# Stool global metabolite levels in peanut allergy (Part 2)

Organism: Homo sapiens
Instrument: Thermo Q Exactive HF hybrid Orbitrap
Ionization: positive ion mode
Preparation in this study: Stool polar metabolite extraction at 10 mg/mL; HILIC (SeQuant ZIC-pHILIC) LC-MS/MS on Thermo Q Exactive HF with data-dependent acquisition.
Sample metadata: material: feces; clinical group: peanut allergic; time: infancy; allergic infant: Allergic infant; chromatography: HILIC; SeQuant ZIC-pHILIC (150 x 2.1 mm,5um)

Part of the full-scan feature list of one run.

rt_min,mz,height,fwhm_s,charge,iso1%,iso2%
3.65,947.5173,1.3e5,10,-,-,-
3.65,489.3001,1.3e5,12,-,-,-
3.65,275.1599,1.2e5,8,-,-,-
3.68,188.1475,7.0e5,19,-,-,-
3.68,586.2686,4.0e5,31,-,-,-
3.68,438.2409,3.8e5,29,-,-,-
3.68,554.3046,2.6e5,17,-,-,-
3.68,357.2129,2.3e5,19,-,-,-
3.68,131.1181,2.2e5,19,-,-,-
3.68,209.0920,2.2e5,21,-,-,-
3.68,271.1657,1.9e5,27,-,-,-
3.68,635.6245,1.8e5,19,1,33,-
3.68,214.1437,1.6e5,10,-,-,-
3.68,617.3321,1.6e5,17,-,-,-
3.68,411.1606,1.6e5,19,-,-,-
3.68,763.4401,1.6e5,10,-,-,-
3.68,513.2993,1.4e5,8,-,-,-
3.71,343.1873,5.2e5,10,-,-,-
3.71,212.1493,4.3e5,20,-,-,-
3.71,184.0970,3.9e5,47,-,-,-
3.71,144.1022,3.6e5,21,-,-,-
3.71,374.1708,3.1e5,25,-,-,-
3.71,534.5130,2.7e5,12,-,-,-
3.71,575.2276,2.6e5,24,1,39,-
3.71,185.1285,2.3e5,21,-,-,-
3.71,241.1067,1.9e5,30,-,-,-
3.71,454.2288,1.6e5,14,-,-,-
3.71,359.2275,1.4e5,16,-,-,-
3.71,301.1846,1.3e5,12,-,-,-
3.71,508.2738,1.2e5,26,-,-,-
3.74,188.1282,5.3e5,44,-,-,-
3.74,117.1026,3.9e5,15,-,-,-
3.74,258.1490,3.5e5,14,-,-,-
3.74,197.0921,3.1e5,15,-,-,-
3.74,146.0603,2.8e5,12,-,-,-
3.74,204.1231,2.8e5,47,-,-,-
3.74,165.0482,2.2e5,10,-,-,-
3.74,261.0905,1.9e5,12,-,-,-
3.74,534.0656,1.6e5,24,-,-,-
3.74,215.1027,1.5e5,25,-,-,-
3.74,282.1802,1.4e5,35,-,-,-
3.74,128.1072,1.3e5,14,-,-,-
3.74,338.2316,1.3e5,8,-,-,-
3.74,392.2090,1.3e5,21,-,-,-
3.74,346.1422,1.2e5,14,-,-,-
3.74,635.0477,1.2e5,31,-,-,-
3.74,226.1188,1.2e5,13,-,-,-
3.77,489.2625,4.1e5,30,-,-,-
3.77,477.2435,3.9e5,35,1,31,-
3.77,277.1178,3.7e5,52,-,-,-
3.77,142.0865,2.5e5,17,-,-,-
3.77,295.1647,1.4e5,22,-,-,-
3.81,427.3253,6.1e5,22,-,-,-
3.81,206.0846,5.1e5,27,-,-,-
3.81,183.0919,5.0e5,16,-,-,-
3.81,276.1445,4.6e5,24,-,-,-
3.81,440.2593,3.8e5,11,-,-,-
3.81,302.1495,3.5e5,20,-,-,-
3.81,291.1544,3.4e5,38,-,-,-
3.81,260.1602,2.8e5,14,-,-,-
3.81,557.2744,2.8e5,29,-,-,-
3.81,261.1440,2.5e5,23,-,-,-
3.81,192.1596,2.4e5,17,-,-,-
3.81,86.0970,2.4e5,39,-,-,-
3.81,348.2041,2.1e5,35,-,-,-
3.81,302.1702,1.7e5,40,-,-,-
3.81,379.1977,1.6e5,26,-,-,-
3.81,281.1492,1.4e5,25,-,-,-
3.81,158.1178,1.4e5,19,-,-,-
3.81,651.3355,1.3e5,14,-,-,-
3.84,145.0974,6.2e5,18,-,-,-
3.84,658.3227,4.9e5,21,-,-,-
3.84,143.1181,4.2e5,17,-,-,-
3.84,208.0969,3.4e5,21,-,-,-
3.84,156.1022,3.2e5,22,-,-,-
3.84,201.1235,2.2e5,29,-,-,-
3.84,139.0868,1.9e5,9,-,-,-
3.84,218.1386,1.6e5,13,-,-,-
3.84,621.3279,1.2e5,11,-,-,-
3.84,587.2763,1.2e5,17,-,-,-
3.87,183.1130,6.9e5,21,-,-,-
3.87,291.1557,2.6e5,22,-,-,-
3.87,575.2334,2.2e5,41,-,-,-
3.87,103.0871,2.2e5,12,-,-,-
3.87,508.2782,1.6e5,13,-,-,-
3.87,252.1230,1.6e5,25,-,-,-
3.87,284.1596,1.6e5,31,-,-,-
3.87,247.1111,1.3e5,29,-,-,-
3.87,573.2868,1.3e5,13,-,-,-
3.87,736.3869,1.2e5,15,-,-,-
3.87,288.1553,1.2e5,22,-,-,-
3.90,198.0529,1.9e5,16,-,-,-
3.93,195.1130,6.6e5,38,-,-,-
3.93,326.1717,3.7e5,11,-,-,-
3.93,152.0168,1.8e5,11,-,-,-
3.93,261.1443,1.7e5,31,-,-,-
3.93,276.1316,1.4e5,35,-,-,-
3.93,144.1023,1.3e5,8,-,-,-
3.93,737.2828,1.3e5,24,-,-,-
3.96,160.0759,5.8e5,18,-,-,-
3.96,170.0749,5.5e5,18,-,-,-
3.96,330.1907,3.0e5,37,-,-,-
3.96,210.1240,3.0e5,21,-,-,-
3.96,302.1505,2.6e5,16,-,-,-
3.96,419.1893,2.4e5,51,-,-,-
3.96,307.1659,2.1e5,14,-,-,-
3.96,246.1701,2.0e5,10,-,-,-
3.96,327.2004,1.9e5,21,-,-,-
3.96,164.0671,1.4e5,10,-,-,-
3.96,302.1717,1.2e5,12,-,-,-
3.98,323.1597,6.5e5,53,-,-,-
3.98,638.3518,2.5e5,18,-,-,-
3.98,284.1606,1.8e5,31,-,-,-
3.98,236.0916,1.4e5,18,-,-,-
3.98,213.0986,1.4e5,43,-,-,-
3.98,242.1494,1.2e5,12,-,-,-
4.01,141.1024,3.5e5,22,-,-,-
4.01,241.1180,2.6e5,31,-,-,-
4.01,360.1907,2.5e5,39,-,-,-
4.01,194.0813,2.3e5,40,-,-,-
4.01,245.1493,2.2e5,65,-,-,-
4.01,231.1340,1.8e5,37,-,-,-
4.01,312.1927,1.7e5,26,-,-,-
4.01,321.1452,1.3e5,10,-,-,-
4.04,658.3247,5.1e5,51,-,-,-
4.04,254.2223,3.1e5,33,-,-,-
4.04,231.1708,2.9e5,15,-,-,-
4.04,104.0711,2.7e5,28,-,-,-
4.04,131.1183,2.3e5,33,-,-,-
4.04,266.1492,2.0e5,27,-,-,-
4.04,282.1816,1.4e5,32,-,-,-
4.07,256.1547,3.3e5,27,-,-,-
4.07,247.1120,1.2e5,12,-,-,-
4.07,146.0634,1.2e5,34,-,-,-
4.09,374.1899,5.6e5,31,-,-,-
4.09,390.1650,3.5e5,15,-,-,-
4.09,132.1021,3.2e5,59,-,-,-
4.09,254.2251,2.6e5,22,-,-,-
4.09,182.0813,1.6e5,21,-,-,-
4.12,151.0967,5.0e5,22,-,-,-
4.12,282.1443,4.5e5,26,1,9,-
4.12,383.2186,3.5e5,16,-,-,-
4.12,300.1553,3.3e5,32,-,-,-
4.12,260.1605,2.5e5,29,-,-,-
4.12,110.0604,2.1e5,23,-,-,-
4.12,196.0968,1.9e5,23,-,-,-
4.12,224.1392,1.5e5,23,-,-,-
4.12,318.2034,1.5e5,9,-,-,-
4.12,269.1607,1.3e5,11,-,-,-
4.12,169.0764,1.3e5,16,-,-,-
4.12,345.2120,1.2e5,21,-,-,-
4.14,225.1232,5.0e5,38,-,-,-
4.14,277.1187,3.1e5,26,1,24,-
4.14,211.1078,2.3e5,38,-,-,-
4.14,254.0782,2.3e5,15,-,-,-
4.14,354.2828,1.8e5,8,-,-,-
4.14,90.0555,1.6e5,21,-,-,-
4.14,241.1073,1.5e5,13,-,-,-
4.14,534.5165,1.2e5,43,-,-,-
4.17,419.1913,2.1e5,32,-,-,-
4.17,236.1834,2.0e5,39,-,-,-
4.17,796.4268,1.5e5,31,-,-,-
4.17,125.0709,1.4e5,16,-,-,-
4.17,252.1232,1.3e5,21,-,-,-
4.17,295.1655,1.2e5,26,-,-,-
4.20,168.1233,4.8e5,24,-,-,-
4.20,112.0761,2.0e5,21,-,-,-
4.20,762.4357,1.9e5,29,-,-,-
4.20,575.2273,1.4e5,18,-,-,-
4.22,341.1901,6.1e5,26,-,-,-
4.22,298.1755,4.5e5,57,-,-,-
4.22,357.2388,4.4e5,21,-,-,-
4.22,360.1914,3.7e5,40,-,-,-
4.22,326.2082,3.3e5,35,-,-,-
4.22,194.0648,2.5e5,24,-,-,-
4.22,174.0584,2.5e5,26,-,-,-
4.22,354.2857,1.6e5,19,-,-,-
4.22,239.1025,1.5e5,34,-,-,-
4.22,265.1482,1.4e5,24,-,-,-
4.26,167.0817,4.5e5,24,-,-,-
4.26,151.0328,3.2e5,10,-,-,-
4.26,261.1448,2.4e5,31,-,-,-
4.26,288.1555,1.2e5,18,-,-,-
4.26,246.1704,1.2e5,16,-,-,-
4.28,437.2403,7.9e5,33,-,-,-
4.28,144.0658,5.5e5,41,-,-,-
4.28,523.2500,4.1e5,16,-,-,-
4.28,171.1130,3.4e5,57,-,-,-
4.28,282.1450,2.7e5,21,-,-,-
4.28,150.0585,2.6e5,29,-,-,-
4.28,330.1919,2.3e5,12,-,-,-
4.28,240.1340,2.1e5,43,-,-,-
4.28,295.1660,1.5e5,12,-,-,-
4.28,86.0970,1.4e5,14,-,-,-
4.31,300.3457,4.0e5,14,-,-,-
4.31,193.0724,3.9e5,39,-,-,-
4.31,326.2061,3.8e5,53,-,-,-
4.31,132.1023,3.0e5,28,-,-,-
4.31,166.0324,2.5e5,17,-,-,-
4.31,168.1134,1.9e5,28,-,-,-
4.31,572.2828,1.9e5,13,-,-,-
4.31,427.2209,1.3e5,15,-,-,-
4.34,244.1382,2.2e5,23,-,-,-
4.34,291.1551,2.1e5,14,-,-,-
4.34,244.1288,1.5e5,36,-,-,-
4.34,659.3256,1.3e5,31,-,-,-
4.37,426.3222,4.1e5,9,-,-,-
4.37,140.0345,1.9e5,16,-,-,-
4.37,266.1506,1.6e5,16,-,-,-
4.37,285.1339,1.6e5,16,-,-,-
4.37,194.1038,1.5e5,18,-,-,-
4.37,130.0865,1.5e5,28,-,-,-
4.38,318.1735,6.8e5,46,2,40,-
4.38,181.0973,4.1e5,34,-,-,-
4.38,96.0449,1.8e5,13,-,-,-
4.38,172.0971,1.7e5,26,-,-,-
4.38,244.1299,1.6e5,18,-,-,-
4.38,129.0661,1.4e5,8,-,-,-
4.38,415.2382,1.4e5,39,-,-,-
4.38,617.3276,1.4e5,14,-,-,-
4.38,246.1704,1.4e5,6,-,-,-
4.42,217.1548,5.5e5,56,1,8,-
4.42,291.1556,1.5e5,10,-,-,-
4.42,170.0813,1.4e5,18,-,-,-
4.42,111.0556,1.3e5,20,-,-,-
4.42,142.0866,1.3e5,9,-,-,-
4.42,210.1128,1.2e5,15,-,-,-
4.44,190.1076,5.1e5,39,-,-,-
4.44,236.0951,4.3e5,33,-,-,-
4.44,654.3717,3.5e5,31,-,-,-
4.44,285.1349,1.7e5,19,-,-,-
4.44,287.1676,1.6e5,19,-,-,-
4.44,748.4216,1.6e5,31,-,-,-
4.44,204.1235,1.6e5,10,-,-,-
4.44,849.4710,1.5e5,17,-,-,-
4.44,182.0813,1.4e5,7,-,-,-
4.47,414.2351,6.9e5,20,-,-,-
4.47,116.0709,4.1e5,66,-,-,-
4.47,185.0923,3.6e5,26,-,-,-
4.47,88.0763,2.4e5,15,-,-,-
4.47,284.1607,1.8e5,10,-,-,-
4.47,274.1403,1.6e5,11,-,-,-
4.47,218.1022,1.5e5,26,-,-,-
4.47,206.0850,1.3e5,15,-,-,-
4.50,318.1742,5.3e5,13,-,-,-
4.50,316.1760,4.6e5,21,1,34,-
4.50,230.1583,4.3e5,43,-,-,-
4.50,442.3179,3.9e5,43,-,-,-
4.50,762.4394,3.2e5,30,1,48,-
4.50,247.1073,2.2e5,11,-,-,-
4.50,863.4873,1.9e5,19,1,71,-
4.50,174.0551,1.7e5,26,-,-,-
4.50,146.0603,1.5e5,18,-,-,-
4.50,155.1180,1.3e5,21,-,-,-
4.52,251.1501,5.6e5,26,-,-,-
4.52,523.2469,5.3e5,52,-,-,-
4.52,323.1605,3.6e5,33,-,-,-
4.52,242.1496,2.8e5,18,-,-,-
4.52,188.0919,2.5e5,13,-,-,-
4.52,318.2012,1.9e5,37,-,-,-
4.52,164.0672,1.3e5,10,-,-,-
4.52,304.1851,1.2e5,10,-,-,-
4.55,155.0817,4.5e5,17,-,-,-
4.55,318.2032,2.5e5,20,-,-,-
4.55,152.0707,1.5e5,12,-,-,-
4.55,427.2168,1.5e5,46,-,-,-
4.58,159.1130,5.4e5,28,-,-,-
4.58,127.0503,3.5e5,17,-,-,-
4.58,261.0901,3.2e5,23,-,-,-
4.58,300.1551,3.1e5,33,-,-,-
4.58,443.3203,1.8e5,10,-,-,-
4.58,104.0533,1.4e5,15,-,-,-
4.60,326.1703,7.2e5,49,-,-,-
4.60,144.9822,4.0e5,15,-,-,-
4.60,477.2470,3.3e5,12,-,-,-
4.60,366.2035,3.0e5,17,-,-,-
4.60,318.6760,2.2e5,26,-,-,-
4.60,243.0978,2.1e5,13,-,-,-
4.60,246.0996,2.0e5,9,-,-,-
4.60,479.2074,1.9e5,8,-,-,-
4.60,332.1446,1.9e5,51,-,-,-
4.60,574.3002,1.7e5,18,-,-,-
4.64,631.3200,7.4e5,17,1,35,-
4.64,489.2655,4.3e5,35,-,-,-
4.64,734.3384,2.5e5,10,-,-,-
4.64,131.1183,2.5e5,17,-,-,-
4.64,95.0609,1.8e5,20,-,-,-
4.64,107.8664,1.4e5,31,-,-,-
4.66,870.4532,5.2e5,17,1,35,-
4.66,251.1506,3.2e5,12,-,-,-
4.66,235.0494,3.1e5,25,-,-,-
4.66,574.2973,2.1e5,10,-,-,-
4.66,654.3758,1.8e5,13,-,-,-
4.66,81.0441,1.6e5,13,-,-,-
4.66,241.1189,1.5e5,20,-,-,-
4.69,237.1188,4.6e5,33,-,-,-
4.69,235.1567,4.2e5,20,-,-,-
4.69,261.0907,3.3e5,8,-,-,-
4.69,343.1874,2.4e5,20,-,-,-
4.69,390.2117,2.3e5,13,-,-,-
4.69,748.4263,2.2e5,23,-,-,-
4.69,81.0448,2.2e5,31,-,-,-
4.69,146.9805,2.2e5,6,-,-,-
4.69,235.1666,1.9e5,28,-,-,-
4.69,252.1341,1.8e5,23,-,-,-
4.69,77.9337,1.5e5,22,-,-,-
4.72,657.3235,6.5e5,11,-,-,-
4.72,234.9879,5.5e5,22,-,-,-
4.72,243.0973,3.5e5,25,-,-,-
4.72,423.2219,3.3e5,10,-,-,-
4.72,269.1606,2.5e5,28,-,-,-
4.72,340.2055,2.3e5,20,-,-,-
4.72,163.1330,2.1e5,11,-,-,-
4.72,121.7753,1.6e5,18,-,-,-
4.75,246.1331,2.5e5,8,-,-,-
4.75,552.3257,2.3e5,8,-,-,-
4.75,621.3231,2.0e5,28,-,-,-
4.75,96.2130,1.8e5,17,-,-,-
4.77,343.1846,4.6e5,30,-,-,-
4.77,298.1771,3.3e5,33,-,-,-
4.77,949.4103,2.8e5,10,1,33,-
4.77,288.1907,2.7e5,35,-,-,-
4.77,176.0919,2.5e5,13,-,-,-
4.77,107.8651,2.1e5,7,-,-,-
4.77,268.1661,1.9e5,16,-,-,-
4.77,234.6241,1.6e5,26,-,-,-
4.80,276.1336,7.1e5,31,-,-,-
4.80,442.3144,6.4e5,40,-,-,-
4.80,469.2323,5.8e5,13,1,44,-
4.80,234.2671,5.7e5,20,-,-,-
4.80,474.2466,5.6e5,28,-,-,-
4.80,461.2310,5.5e5,16,-,-,-
4.80,235.2489,5.2e5,31,-,-,-
4.80,82.0530,5.0e5,23,-,-,-
4.80,70.0657,4.6e5,76,-,-,-
4.80,234.3310,4.4e5,18,-,-,-
4.80,274.1389,4.0e5,15,-,-,-
4.80,235.9110,3.9e5,21,-,-,-
4.80,377.1899,3.4e5,38,-,-,-
4.80,238.1263,3.0e5,22,-,-,-
4.80,235.0627,2.7e5,21,-,-,-
4.80,235.2600,2.6e5,21,-,-,-
4.80,557.2759,2.5e5,10,-,-,-
4.80,484.2371,2.3e5,13,-,-,-
4.80,247.1079,2.3e5,11,-,-,-
4.80,354.2848,2.3e5,13,-,-,-
4.80,107.8691,2.2e5,15,-,-,-
4.80,235.0675,2.1e5,22,-,-,-
4.83,234.2638,8.3e5,16,-,-,-
4.83,469.2287,7.3e5,20,1,35,-
4.83,257.1004,6.6e5,26,-,-,-
4.83,463.2279,5.2e5,8,1,20,-
4.83,70.0650,5.2e5,58,-,-,-
4.83,82.0521,3.6e5,18,-,-,-
4.83,84.0448,3.3e5,15,-,-,-
4.83,454.2639,3.1e5,21,-,-,-
4.83,463.2665,2.4e5,13,-,-,-
4.83,451.2294,2.1e5,7,-,-,-
4.83,235.3410,1.6e5,16,-,-,-
4.86,326.2082,6.6e5,15,-,-,-
4.86,235.0820,4.6e5,18,-,-,-
4.86,300.1557,3.5e5,33,-,-,-
4.86,228.1254,2.7e5,25,-,-,-
4.88,226.1813,4.7e5,23,-,-,-
4.88,240.1229,3.6e5,22,-,-,-
4.88,81.0451,3.1e5,20,-,-,-
4.88,304.1854,2.2e5,28,-,-,-
4.88,227.0817,2.0e5,20,-,-,-
4.88,96.2150,1.5e5,28,-,-,-
4.91,737.2830,2.6e5,18,-,-,-
4.91,172.0968,2.0e5,23,-,-,-
4.91,227.1755,2.0e5,13,-,-,-
4.91,233.1513,1.5e5,8,-,-,-
4.94,227.1162,6.7e5,30,-,-,-
4.94,152.1283,6.5e5,8,-,-,-
4.94,734.3334,4.6e5,64,-,-,-
4.94,276.1350,4.5e5,13,-,-,-
4.94,288.1923,3.0e5,58,-,-,-
4.94,128.0708,2.8e5,8,-,-,-
4.94,235.0717,2.8e5,27,-,-,-
4.94,188.0919,2.5e5,18,-,-,-
4.94,174.1239,2.0e5,20,-,-,-
4.94,228.1420,1.7e5,15,-,-,-
4.96,227.1152,6.9e5,23,-,-,-
4.96,573.3148,3.2e5,42,-,-,-
4.96,490.2611,3.0e5,18,-,-,-
4.96,454.2272,2.8e5,22,-,-,-
4.99,390.1673,7.9e5,54,-,-,-
4.99,240.1233,5.2e5,18,-,-,-
4.99,226.0566,5.0e5,25,-,-,-
4.99,489.2538,4.9e5,11,-,-,-
4.99,463.2311,4.5e5,13,-,-,-
4.99,229.1442,4.3e5,32,-,-,-
4.99,214.1181,3.8e5,20,-,-,-
4.99,234.9904,2.8e5,22,-,-,-
4.99,484.2419,2.7e5,21,-,-,-
4.99,197.0919,2.6e5,18,-,-,-
4.99,247.1479,2.5e5,13,-,-,-
4.99,940.4131,1.9e5,10,-,-,-
4.99,245.1493,1.8e5,7,-,-,-
